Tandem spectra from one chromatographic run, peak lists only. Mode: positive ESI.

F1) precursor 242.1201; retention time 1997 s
74.0889 [55]
80.9718 [53]
84.0870 [34]
98.0431 [125]
110.0407 [52]
112.1118 [32]
114.0423 [43]
121.0228 [62]
127.9217 [51]
130.0522 [45]
139.0280 [30]
153.0042 [44]
154.0122 [158]
167.9537 [92]
169.0395 [169]
172.1359 [34]
180.0024 [34]
180.9882 [42]
181.9791 [999]
182.9030 [116]
184.1186 [229]
185.1698 [40]
196.2517 [181]
197.2077 [44]
198.0488 [39]
199.1438 [114]
200.0952 [210]
206.0883 [154]
206.9675 [49]
212.1933 [31]
214.2388 [76]
223.1824 [104]
224.1064 [692]
225.1021 [277]

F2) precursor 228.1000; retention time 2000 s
74.1087 [39]
114.1367 [62]
123.0461 [38]
128.0120 [33]
135.0839 [38]
143.1134 [50]
144.8298 [36]
151.0129 [89]
152.0838 [32]
158.1579 [44]
164.0928 [51]
168.1359 [510]
168.9961 [225]
170.1826 [290]
175.2075 [44]
184.0222 [42]
186.1142 [235]
187.0939 [288]
192.1754 [342]
193.1063 [158]
196.1677 [57]
210.1538 [999]
211.1676 [775]
223.8849 [43]

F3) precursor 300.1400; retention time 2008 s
128.0315 [57]
153.1018 [85]
168.0315 [145]
184.0872 [383]
187.0331 [35]
211.9998 [198]
218.2556 [131]
235.1573 [87]
239.9950 [274]
240.7668 [142]
245.1156 [199]
264.1528 [32]
266.0497 [52]
268.1407 [229]
274.8471 [71]
282.2729 [253]
283.2057 [999]

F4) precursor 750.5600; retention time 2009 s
181.1302 [181]
237.2718 [130]
309.0283 [141]
312.2508 [134]
416.2377 [216]
460.3854 [136]
476.4286 [159]
478.2402 [129]
507.3051 [138]
557.1295 [233]
562.4918 [236]
588.5212 [182]
591.6898 [141]
604.6123 [190]
607.4331 [218]
614.2075 [327]
614.8918 [272]
618.5391 [140]
620.2885 [236]
634.5760 [147]
661.3718 [219]
663.2319 [589]
664.8922 [372]
665.7007 [461]
667.9316 [127]
687.6497 [128]
689.7020 [214]
690.5179 [790]
691.4180 [298]
692.3203 [999]
697.7897 [175]
714.4061 [390]
715.4683 [426]
731.8329 [135]
732.5502 [940]
733.4915 [700]

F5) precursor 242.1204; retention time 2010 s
88.1225 [38]
97.1238 [33]
98.1083 [116]
109.1173 [51]
112.1381 [55]
136.8185 [31]
139.0498 [30]
139.8769 [44]
142.1324 [35]
145.0282 [37]
146.1378 [65]
154.1060 [52]
159.1080 [41]
169.0952 [133]
181.9867 [999]
183.0521 [173]
184.1302 [90]
185.1355 [34]
185.9430 [45]
196.1625 [201]
198.1907 [39]
200.0550 [218]
206.1764 [80]
207.1454 [64]
224.1313 [894]
225.0224 [250]

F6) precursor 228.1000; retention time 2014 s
110.0743 [53]
115.0855 [45]
122.0063 [46]
124.0854 [39]
133.9016 [39]
152.1053 [65]
167.9206 [600]
170.0767 [488]
171.2035 [67]
182.0697 [262]
183.1022 [38]
187.0746 [157]
187.8548 [36]
192.2259 [429]
193.0831 [80]
210.1508 [999]
211.1274 [505]

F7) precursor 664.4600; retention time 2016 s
395.2641 [48]
440.2055 [37]
495.2661 [248]
496.2690 [578]
551.3284 [226]
552.3322 [999]
607.3926 [49]
608.3950 [564]
629.5359 [54]
647.5460 [122]
664.4616 [105]

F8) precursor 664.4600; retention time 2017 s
551.2501 [43]
552.2518 [170]
607.4491 [158]
608.2958 [999]
629.4382 [129]
646.4651 [97]
647.4325 [81]

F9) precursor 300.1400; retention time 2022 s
83.0352 [214]
106.0288 [40]
114.0847 [555]
138.0642 [126]
139.0966 [74]
198.9826 [84]
201.2507 [136]
212.0997 [350]
227.0779 [264]
241.1201 [270]
245.1673 [131]
246.0758 [116]
254.0950 [456]
255.0745 [184]
264.1435 [307]
265.1389 [552]
272.0909 [139]
282.2424 [989]
283.2255 [999]

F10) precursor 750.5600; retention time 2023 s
371.2730 [150]
392.2078 [129]
399.2101 [123]
459.3620 [97]
462.5129 [115]
468.5178 [101]
478.8813 [96]
528.3163 [100]
560.3942 [133]
576.3492 [138]
614.1257 [328]
615.1403 [261]
617.3705 [124]
619.5931 [102]
620.3676 [198]
626.2590 [107]
629.4114 [108]
634.7642 [170]
663.5115 [164]
665.2135 [789]
667.4464 [148]
676.5269 [184]
689.6823 [167]
690.4232 [466]
691.3578 [143]
692.3118 [999]
693.2820 [202]
704.3746 [178]
714.4955 [288]
715.5582 [392]
716.3077 [111]
722.8772 [150]
731.7561 [154]
732.5714 [585]
733.5554 [298]
742.0041 [132]

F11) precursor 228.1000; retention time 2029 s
98.0675 [34]
101.1046 [84]
109.0975 [70]
112.0236 [116]
134.0115 [54]
142.1141 [90]
168.0107 [397]
169.0048 [339]
170.0819 [410]
175.1094 [41]
180.1576 [40]
184.0138 [31]
185.1445 [65]
186.1360 [177]
187.0209 [252]
192.2065 [533]
193.1640 [91]
194.1571 [40]
210.0987 [999]
211.1066 [559]

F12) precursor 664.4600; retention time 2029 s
395.2643 [63]
440.2070 [36]
495.2654 [249]
496.2687 [613]
551.3280 [230]
552.3319 [999]
607.3890 [63]
608.3948 [616]
629.5353 [61]
647.5473 [125]
664.4600 [109]

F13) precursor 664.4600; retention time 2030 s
551.2443 [48]
552.2977 [179]
607.5536 [169]
608.3654 [999]
629.4827 [116]
646.6180 [82]
647.4840 [72]

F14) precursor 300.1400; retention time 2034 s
96.9476 [155]
109.0881 [270]
114.1100 [132]
115.0223 [354]
128.0235 [303]
153.9854 [248]
156.1136 [276]
161.9771 [196]
177.0594 [120]
183.1037 [340]
204.1812 [170]
206.1137 [62]
208.0286 [179]
212.1804 [228]
217.9604 [73]
239.9236 [890]
245.1046 [259]
254.1636 [180]
256.0237 [104]
272.1975 [55]
282.0338 [598]
283.2620 [999]

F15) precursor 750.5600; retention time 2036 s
448.1637 [132]
453.0012 [185]
478.8209 [153]
483.3529 [135]
514.4534 [142]
519.2061 [123]
546.4226 [157]
561.2888 [184]
604.8243 [130]
605.8808 [175]
607.3885 [126]
613.2786 [131]
614.1880 [215]
615.1781 [337]
620.2047 [353]
626.5671 [273]
631.9908 [160]
649.3371 [170]
650.2247 [202]
661.3682 [174]
662.5989 [197]
663.4270 [454]
665.1355 [742]
666.0510 [196]
676.3557 [304]
690.5030 [731]
691.4925 [186]
692.3551 [999]
697.4449 [136]
705.5920 [170]
706.6058 [233]
714.2750 [154]
715.3936 [461]
720.4678 [130]
732.2464 [919]
733.2125 [661]

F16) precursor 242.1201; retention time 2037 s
74.0943 [56]
81.0569 [102]
98.0868 [146]
109.1180 [32]
112.9773 [39]
153.0189 [33]
154.9673 [40]
156.0341 [36]
158.9644 [34]
160.9155 [47]
163.0552 [56]
164.1809 [56]
164.9656 [44]
168.0280 [68]
169.0989 [304]
175.0994 [40]
179.0923 [53]
181.1887 [66]
182.0346 [999]
183.0611 [215]
184.0371 [123]
186.1692 [37]
196.0420 [123]
198.2149 [61]
199.0696 [61]
199.9985 [193]
206.1056 [81]
207.1332 [170]
212.1052 [76]
214.1411 [65]
224.0782 [846]
225.1671 [353]

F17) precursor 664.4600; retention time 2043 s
395.2641 [49]
440.2070 [32]
495.2657 [241]
496.2689 [619]
551.3282 [227]
552.3321 [999]
607.3906 [63]
608.3947 [556]
629.5345 [55]
647.5463 [129]
664.4634 [101]

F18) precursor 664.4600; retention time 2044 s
551.2230 [46]
552.2517 [167]
607.3307 [144]
608.3058 [999]
629.4467 [108]
646.5014 [84]
647.4133 [83]

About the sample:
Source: Homo sapiens
MS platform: LTQ Velos ETD
This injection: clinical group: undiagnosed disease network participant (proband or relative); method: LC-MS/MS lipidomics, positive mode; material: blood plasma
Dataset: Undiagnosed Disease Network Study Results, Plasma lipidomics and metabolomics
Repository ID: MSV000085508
